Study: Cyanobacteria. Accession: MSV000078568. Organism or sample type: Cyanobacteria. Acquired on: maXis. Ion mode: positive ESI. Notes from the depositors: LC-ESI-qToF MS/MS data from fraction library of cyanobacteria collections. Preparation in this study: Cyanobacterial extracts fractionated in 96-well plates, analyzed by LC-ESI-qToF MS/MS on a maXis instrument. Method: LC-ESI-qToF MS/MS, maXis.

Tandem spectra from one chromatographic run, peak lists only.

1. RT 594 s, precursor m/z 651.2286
226.9527:31 263.1349:28 447.9016:28 503.2405:33 559.2701:100 560.2750:78 579.3060:36 587.2634:31 633.3066:89 648.4379:29

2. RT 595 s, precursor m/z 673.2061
173.1560:46 226.9527:49 262.9290:46 336.8112:57 404.8989:65 599.2659:99 603.3421:54 669.4700:46 670.4625:100 671.4280:47

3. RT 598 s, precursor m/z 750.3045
693.3474:4 694.3574:3 696.3475:2 709.3802:100 710.3849:53 711.3786:57 712.3853:22 713.3823:5

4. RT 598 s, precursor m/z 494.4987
226.9504:73 237.1133:36 242.2828:61 270.3102:100 271.3328:36 288.9245:41 377.3110:34 427.3484:35 471.2971:39 492.5445:46

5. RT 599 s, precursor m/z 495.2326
184.8880:22 226.9540:100 286.8359:15 288.9259:20 332.3623:15 362.9209:28 430.9369:23 492.5519:18 493.5532:22 493.6666:15

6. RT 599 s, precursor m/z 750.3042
413.2661:3 653.3156:3 654.3284:2 693.3483:7 694.3621:4 709.3806:100 710.3828:53 711.3782:49 712.3854:24 713.3818:4

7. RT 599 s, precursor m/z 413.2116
127.1095:28 161.1149:27 183.1145:29 195.1074:30 230.9335:31 297.3274:39 371.1607:34 410.4738:100 410.8903:32 411.4729:95

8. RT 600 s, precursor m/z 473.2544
173.0395:32 202.9566:17 249.0700:87 305.1335:100 306.1470:20 361.1924:73 362.1936:16 417.2543:64 418.2654:31 471.3661:27

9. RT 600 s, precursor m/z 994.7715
158.9618:6 226.9528:25 430.9160:6 520.5880:12 522.5963:100 523.5997:49 523.6800:6 524.5997:9 655.6233:7 855.8289:7

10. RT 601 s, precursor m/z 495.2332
226.9526:100 242.2900:16 270.3179:18 288.9246:23 362.9225:18 371.1712:16 470.3619:25 474.3172:22 492.5476:39 493.3615:22

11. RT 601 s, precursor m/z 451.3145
181.0924:21 250.1577:23 259.0160:22 351.2525:21 379.2693:28 384.1914:24 413.2664:100 436.0390:26 441.8675:22 449.4839:22

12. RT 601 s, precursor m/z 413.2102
109.1024:79 161.0972:34 266.8277:38 301.1360:100 333.8987:40 371.1581:33 395.3805:52 396.4059:35 410.4738:75 411.4756:56

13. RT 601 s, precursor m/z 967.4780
94.8861:9 226.9504:8 284.9063:8 492.2041:9 494.4804:9 494.5658:100 495.3005:84 495.5699:41 496.3028:33 496.5797:13

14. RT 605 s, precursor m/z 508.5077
141.1249:58 256.2571:70 271.3161:62 284.3084:66 304.8828:68 371.1579:100 371.1863:62 481.5828:66 492.5533:75 506.5255:65

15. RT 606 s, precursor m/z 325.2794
158.9651:8 216.8923:7 259.0674:8 281.0752:8 284.2944:100 285.2960:21 286.1591:7 286.3048:14 303.2900:8 323.2831:7

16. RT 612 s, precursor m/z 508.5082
133.0594:79 135.0778:83 158.9777:78 256.2585:90 257.2770:81 284.3117:100 312.3289:84 319.9892:78 369.1228:76 504.1255:84

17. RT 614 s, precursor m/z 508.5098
158.9601:76 197.1950:56 226.9469:86 256.2930:84 259.1123:59 284.2962:100 306.8953:80 361.2019:67 414.1361:55 500.7845:57

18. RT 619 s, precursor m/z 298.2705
120.0723:47 150.9646:59 173.1403:40 184.8876:100 185.8909:41 247.2460:41 250.8733:41 257.2390:43 258.2815:35 296.2003:45

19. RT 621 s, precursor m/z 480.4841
166.8973:55 226.9486:93 242.2922:61 245.8708:59 257.3026:55 363.2206:66 413.1891:100 464.5252:67 465.4963:57 477.2948:63

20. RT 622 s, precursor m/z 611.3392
200.9552:74 254.2509:71 255.2387:72 273.9486:78 320.8732:72 476.2969:78 520.5803:72 585.7438:77 600.9301:100 608.9520:92

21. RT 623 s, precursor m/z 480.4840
223.1266:81 228.2668:83 249.1522:92 256.3080:81 393.3108:85 396.3876:90 439.3292:83 442.2914:83 458.0522:83 473.2010:100

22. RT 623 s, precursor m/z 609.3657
226.9494:100 269.1373:38 272.9450:38 282.2815:40 330.7544:43 336.8369:55 374.8729:37 498.9282:43 562.3304:36 606.6560:52

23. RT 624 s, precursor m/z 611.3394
200.9516:68 214.1587:48 220.9445:47 405.9186:68 472.9071:53 579.7017:52 583.8728:46 600.4425:51 608.9542:82 609.4524:100

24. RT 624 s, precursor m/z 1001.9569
191.0986:10 226.9530:14 362.9296:13 493.1118:10 494.5643:100 495.5656:21 496.5818:10 522.5969:16 540.8986:10 956.7191:11

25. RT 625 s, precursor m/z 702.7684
158.9630:18 226.9504:100 281.2153:9 362.3429:17 362.9293:12 363.9262:11 430.9163:24 435.8399:11 498.9123:18 566.9008:11

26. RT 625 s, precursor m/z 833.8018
158.9632:9 226.9517:44 243.9461:6 362.9240:12 430.9147:7 494.5656:100 495.5667:45 496.5699:22 566.9017:7 634.8678:11

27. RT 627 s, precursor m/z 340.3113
144.9995:39 165.0485:42 196.1313:39 209.1893:39 230.9937:46 247.2888:49 272.9767:38 278.2194:42 281.1714:51 338.3395:100

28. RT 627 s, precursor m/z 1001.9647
243.9363:10 323.8087:11 362.9125:14 481.5499:22 494.5629:100 495.5700:13 496.5699:15 506.1593:10 928.2031:10 932.7454:16

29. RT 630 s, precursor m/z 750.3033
693.3451:6 694.3589:2 695.3468:2 709.3798:100 710.3844:37 711.3804:52 712.3825:22 713.3887:3 747.8561:2

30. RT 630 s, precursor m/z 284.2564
56.9130:48 109.0985:49 138.8999:52 172.9883:45 210.8858:39 225.1493:46 238.1596:45 266.2890:100 267.2899:51

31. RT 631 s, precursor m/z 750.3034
226.9521:3 693.3535:2 695.3536:4 709.3765:100 710.3812:49 710.4646:2 711.3765:47 712.3792:13 713.3798:7 747.8448:3

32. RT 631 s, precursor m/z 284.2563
98.9488:94 99.0755:89 182.1355:78 216.9225:78 217.8687:96 231.8622:89 244.8755:83 245.8793:81 266.2820:100 269.2966:89

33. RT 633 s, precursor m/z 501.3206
90.9878:13 158.9660:22 184.8919:21 226.9524:100 294.9398:14 300.8508:11 362.9252:21 370.3263:14 370.3537:11 499.3646:13

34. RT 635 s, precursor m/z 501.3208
158.9599:22 226.9520:100 228.9659:7 320.8668:14 324.3284:14 362.9266:16 388.8451:9 401.7406:7 498.5747:7 499.3643:7

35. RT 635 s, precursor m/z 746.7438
173.1424:2 226.9487:4 580.8542:2 653.3185:3 654.3136:2 693.3539:4 694.3545:3 709.3770:100 710.3821:28 711.3788:11

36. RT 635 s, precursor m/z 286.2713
97.0991:4 108.0906:4 118.0376:5 120.0939:4 155.1396:4 184.8990:3 216.9159:4 266.2497:4 268.2928:4 284.2959:100

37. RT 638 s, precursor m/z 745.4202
198.8696:9 226.9500:13 494.5637:12 503.2912:7 608.8788:9 693.3423:12 709.3817:100 710.3745:16 711.3795:7 727.4598:7

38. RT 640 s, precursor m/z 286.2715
101.1029:6 156.9897:9 189.1312:7 204.8499:6 261.8958:8 268.3099:8 269.3148:7 284.2210:10 284.2975:100 284.3307:15

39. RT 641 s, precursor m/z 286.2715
113.1323:10 158.9655:10 178.9516:8 184.7749:8 208.1497:10 217.1186:10 252.2101:10 266.2859:8 284.2241:8 284.2952:100

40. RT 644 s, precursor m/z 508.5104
219.1426:62 226.9557:77 256.2669:92 284.2852:100 358.0538:56 383.2204:64 421.2646:56 441.2858:58 460.0457:69 506.5628:92

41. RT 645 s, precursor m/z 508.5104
256.2603:56 256.3037:38 269.2973:37 270.3073:49 335.2090:40 371.1586:100 441.3061:41 447.7095:42 505.3108:41 506.5632:36

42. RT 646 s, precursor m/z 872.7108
174.9361:11 226.9534:100 326.8924:11 362.9233:25 430.9098:14 498.8949:18 530.8492:12 566.8904:11 634.8732:13 827.8097:11

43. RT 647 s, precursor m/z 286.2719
79.8735:28 127.1494:27 146.1190:28 148.9348:31 220.9502:24 228.9607:25 241.1606:28 284.2961:100 284.3324:44 286.2743:33

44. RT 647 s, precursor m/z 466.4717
226.8308:26 226.9529:26 270.3238:37 284.2879:31 362.9294:29 363.2858:34 424.3682:26 463.2728:28 464.3929:32 464.5286:100

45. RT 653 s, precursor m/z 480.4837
162.9767:89 242.2923:84 256.2657:100 268.3021:73 268.9642:73 282.3240:100 419.3189:96 442.2611:77 442.2923:73 462.5163:79

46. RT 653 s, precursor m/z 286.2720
155.0774:51 174.0863:49 188.1000:71 194.8711:41 218.9366:42 224.0334:45 243.8743:46 262.9056:47 284.2939:100

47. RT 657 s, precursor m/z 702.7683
158.9640:24 226.9523:74 362.9279:22 430.9135:100 431.9193:26 498.8989:32 499.9138:14 566.8883:28 669.9617:14 699.4853:10

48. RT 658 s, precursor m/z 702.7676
158.9630:27 226.9511:100 227.9578:12 362.9254:18 364.9229:15 430.9138:79 498.9024:18 566.8870:18 634.8848:15 669.9755:22

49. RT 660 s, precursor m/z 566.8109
156.9496:10 158.9630:42 226.9532:100 228.9644:10 294.9431:20 310.3420:11 362.9272:64 430.9164:25 498.9221:13 564.6027:11

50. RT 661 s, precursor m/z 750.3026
226.9520:24 495.5673:11 693.3603:12 695.3659:13 709.3820:100 710.3893:46 711.3886:72 713.3954:13 746.8540:27 747.8529:20

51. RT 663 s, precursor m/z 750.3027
226.9548:11 693.3527:9 695.3383:10 709.3820:100 710.3876:62 711.3795:48 712.3844:22 713.3868:7 746.8453:18 747.8466:12

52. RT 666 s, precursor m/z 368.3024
111.0067:6 282.3165:100 283.3194:17 284.3306:15 298.3346:6 308.3343:9 309.3393:9 324.3171:7 326.3429:60 327.3479:16

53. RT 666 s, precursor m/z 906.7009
158.9656:15 226.9523:100 294.9428:15 362.9293:36 634.8830:24 661.3112:19 662.3035:18 770.8595:15 903.5652:17 903.8095:15

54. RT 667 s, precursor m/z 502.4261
90.9788:37 184.8924:93 216.9279:38 226.9522:61 227.9529:44 228.9570:55 320.8628:51 336.3438:32 363.9268:39 500.5216:100

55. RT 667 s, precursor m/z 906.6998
226.9538:100 362.9264:23 430.9121:20 498.8986:22 515.2469:20 566.8737:15 634.8794:38 702.8477:28 770.8519:17 903.5767:15

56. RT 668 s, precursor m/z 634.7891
158.9664:20 226.9521:100 227.9569:11 294.9388:14 362.9267:66 363.9333:17 430.9119:78 498.9025:26 631.1105:12 633.1158:15

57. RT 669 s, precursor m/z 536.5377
200.9555:62 284.3004:79 336.9382:88 469.3205:85 504.3306:67 520.5536:65 520.5815:82 533.3561:89 534.3409:100 534.5689:85

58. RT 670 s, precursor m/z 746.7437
158.9649:37 226.9527:33 322.8935:10 362.9232:16 381.8129:11 456.8560:15 513.2417:10 709.3860:100 710.3823:23 744.5463:14

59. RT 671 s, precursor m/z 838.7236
158.9655:18 226.9526:100 362.9269:21 430.9179:35 452.5154:12 566.8886:55 567.8995:11 634.8775:24 702.8608:30 770.8550:19

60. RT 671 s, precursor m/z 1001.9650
226.9527:40 301.2114:9 362.9211:9 430.9230:9 494.5703:17 521.5867:8 522.5967:100 523.6012:23 524.6003:17 796.7941:11

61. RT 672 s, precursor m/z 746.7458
106.9538:11 158.9629:22 200.9588:19 226.9489:26 326.8861:11 404.9151:15 430.9140:12 709.3824:100 710.3871:14 711.3818:14

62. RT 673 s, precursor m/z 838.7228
158.9661:15 226.9531:100 227.9581:13 294.9410:8 430.9128:22 566.8958:58 634.8835:15 702.8685:36 703.8810:8 770.8511:13

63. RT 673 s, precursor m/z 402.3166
77.0080:21 105.0670:23 115.9609:20 119.0868:24 139.0717:25 149.9471:25 150.0919:100 151.0970:33 161.7959:23 400.4037:21

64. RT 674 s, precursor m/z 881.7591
200.9532:10 226.9491:24 362.9213:20 387.2961:9 402.3734:100 403.3747:26 404.3813:9 494.5674:11 725.6329:9 843.6154:9

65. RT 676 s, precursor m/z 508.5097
215.0354:56 254.2948:79 256.3049:70 284.3053:82 298.3580:64 397.3022:57 469.1312:62 469.2002:56 505.5294:58 506.5661:100

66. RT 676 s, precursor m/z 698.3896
157.1413:10 226.9521:100 294.9374:14 340.1900:10 357.1439:17 362.9224:14 430.9121:23 566.8910:30 634.8766:11 696.6523:14

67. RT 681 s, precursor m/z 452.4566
181.9828:49 255.9510:46 288.9331:56 310.9835:49 387.0134:53 413.2716:56 435.4374:47 450.2422:93 450.4933:100 450.8438:49

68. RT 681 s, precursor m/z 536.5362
149.0925:42 162.8678:42 264.9461:55 284.2930:65 438.5007:57 442.2950:57 492.5552:100 532.8832:44 533.8438:86 534.5762:65

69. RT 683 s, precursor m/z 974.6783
226.9512:100 227.9549:19 362.9308:38 430.9147:31 494.5642:69 495.5701:31 566.8901:18 702.8636:23 770.8430:15 838.8319:18

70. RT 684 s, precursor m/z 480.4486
158.1553:32 225.0737:32 228.2534:33 242.9146:33 256.2617:100 268.2951:33 284.2916:50 379.2703:31 478.3553:35 478.5327:57

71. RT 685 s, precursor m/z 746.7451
176.9412:11 226.9544:27 456.8369:12 498.8921:15 646.8871:10 709.3759:100 710.3796:26 711.3766:12 744.0177:10 744.8401:13

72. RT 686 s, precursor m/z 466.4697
158.9629:45 226.9501:100 228.9471:41 326.2259:58 371.2191:51 422.9561:48 463.3668:43 464.2754:42 464.3268:47 464.5203:61

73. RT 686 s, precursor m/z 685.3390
185.1362:51 214.1538:100 226.9491:85 235.0545:54 271.1445:65 347.9842:59 374.9397:66 462.8486:53 599.8874:54 683.4561:64

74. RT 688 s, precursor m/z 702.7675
158.9645:57 226.9497:100 362.9265:24 430.9155:79 498.9002:41 566.8928:34 698.4862:22 698.9840:60 699.4985:47 699.9965:27

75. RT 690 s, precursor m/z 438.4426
212.1764:55 214.2482:76 294.1074:56 352.7798:55 371.1633:100 372.1601:55 373.1479:70 396.2714:54 399.2679:52 411.7097:46

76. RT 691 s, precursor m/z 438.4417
214.2532:100 237.1104:45 242.2801:54 328.3264:43 354.3254:45 371.1646:87 372.1590:42 420.9391:42 422.3897:46 436.4927:44

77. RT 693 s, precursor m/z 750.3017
430.9062:10 694.3514:8 695.3349:8 709.3793:100 710.3896:42 711.3833:40 712.3819:20 746.8470:20 747.8480:20 748.4955:8

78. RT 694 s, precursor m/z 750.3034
226.9529:31 362.9261:13 457.8256:14 695.3424:14 709.3766:100 710.3828:55 711.3741:44 712.3783:20 746.8442:18 747.8452:19

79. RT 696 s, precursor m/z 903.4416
158.9643:22 226.9522:100 362.9255:34 430.9122:14 498.9070:28 499.9167:16 566.8822:19 575.2681:17 702.8653:22 770.8472:20

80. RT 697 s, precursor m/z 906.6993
226.9518:100 227.9550:23 362.9289:29 566.8844:23 634.8658:28 634.8861:27 702.8583:21 770.8477:27 903.5639:20 904.5672:21

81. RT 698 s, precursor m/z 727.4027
226.9604:11 337.9925:7 388.8502:12 437.1636:7 460.9194:7 685.4340:100 686.4387:48 687.4417:11 688.4449:7 725.5906:7

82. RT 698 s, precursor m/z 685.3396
158.9630:40 186.9943:21 226.9518:100 359.3973:21 552.3244:26 665.4572:27 668.4515:25 682.4290:28 683.3355:21 683.4192:30

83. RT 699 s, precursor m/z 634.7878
90.9789:18 118.8956:9 158.9656:31 226.9514:84 238.9253:11 362.9281:100 363.9374:11 430.9167:80 498.8984:21 566.9019:11

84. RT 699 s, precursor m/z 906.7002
158.9659:20 226.9522:100 362.9309:21 430.9077:18 498.8997:32 520.2549:13 567.8969:15 634.8812:22 770.8461:29 903.5554:14

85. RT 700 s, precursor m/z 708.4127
439.2062:37 440.2137:19 495.2659:100 496.2689:31 551.3239:64 552.3320:33 607.3946:27 608.3907:13 663.4473:86 664.4545:26

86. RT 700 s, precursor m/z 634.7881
64.0874:9 158.9638:18 226.9515:98 227.9509:22 294.9372:18 362.9253:79 430.9131:100 498.9076:21 567.8934:9 631.5488:13

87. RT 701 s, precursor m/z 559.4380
158.9594:52 172.0446:30 202.9624:39 226.9505:100 252.8815:30 305.9018:33 556.2819:36 556.4744:30 556.5607:31 557.3610:45

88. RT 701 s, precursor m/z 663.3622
226.9513:32 362.9268:49 384.1465:24 430.9150:29 440.2107:39 495.2665:100 496.2729:25 551.3276:35 607.3904:59 608.3975:32

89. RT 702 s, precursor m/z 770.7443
108.0811:18 158.9655:17 226.9523:100 362.9281:23 430.9156:42 498.8999:32 566.8825:24 634.8700:15 702.8637:15 726.3732:14

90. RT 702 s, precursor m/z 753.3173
226.9543:12 685.4335:100 686.4418:55 687.4335:23 695.3452:11 709.3817:45 710.3847:23 711.3795:29 712.3853:18 713.3781:13

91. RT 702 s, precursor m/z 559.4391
47.0335:56 184.8828:51 221.1480:47 226.9556:66 287.1565:59 293.2210:51 352.8934:72 354.8949:100 472.9060:51 550.2066:75

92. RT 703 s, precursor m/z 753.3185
226.9878:14 685.5380:100 686.5402:75 687.5427:16 694.4668:8 703.5447:7 709.4878:36 710.4888:13 711.4865:31 712.4947:12

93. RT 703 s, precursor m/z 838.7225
158.9900:11 173.1058:15 174.1510:10 226.9870:100 362.9821:10 430.9797:20 510.4238:11 566.9722:41 634.9766:13 702.9668:20

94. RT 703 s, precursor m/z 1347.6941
226.9864:7 498.9782:3 684.2183:3 685.5384:100 686.5386:63 686.6800:4 687.5450:16 868.9402:3 923.9675:4 974.9548:4

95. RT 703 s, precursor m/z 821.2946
157.1122:14 162.1370:8 163.1500:11 213.0300:7 226.9859:25 319.2408:8 430.9785:9 685.5380:100 686.5428:57 687.5445:12

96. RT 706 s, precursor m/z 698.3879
158.9628:16 226.9513:100 247.1235:13 362.9249:40 430.9151:82 498.9046:31 566.8873:53 634.8704:17 694.9357:11 696.0107:14

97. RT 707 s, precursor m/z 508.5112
158.9699:40 164.9234:44 256.2664:92 284.2969:62 302.1852:40 369.0802:45 505.3185:44 505.5655:45 506.5345:100 506.5692:61

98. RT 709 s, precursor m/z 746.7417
269.9609:8 270.9688:11 423.2201:9 430.9350:17 561.9471:9 685.4313:9 709.3784:100 710.3843:29 711.3715:16 744.8333:12

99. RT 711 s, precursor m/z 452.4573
156.1749:87 158.9624:63 168.9887:72 178.9831:94 228.9662:77 246.9484:68 277.1323:64 295.9087:65 314.9931:71 371.1581:100

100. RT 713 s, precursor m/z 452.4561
113.0625:77 224.0998:61 247.1023:63 256.3050:68 370.8116:80 416.7614:64 428.7288:61 449.2830:65 450.3888:100 450.4792:63
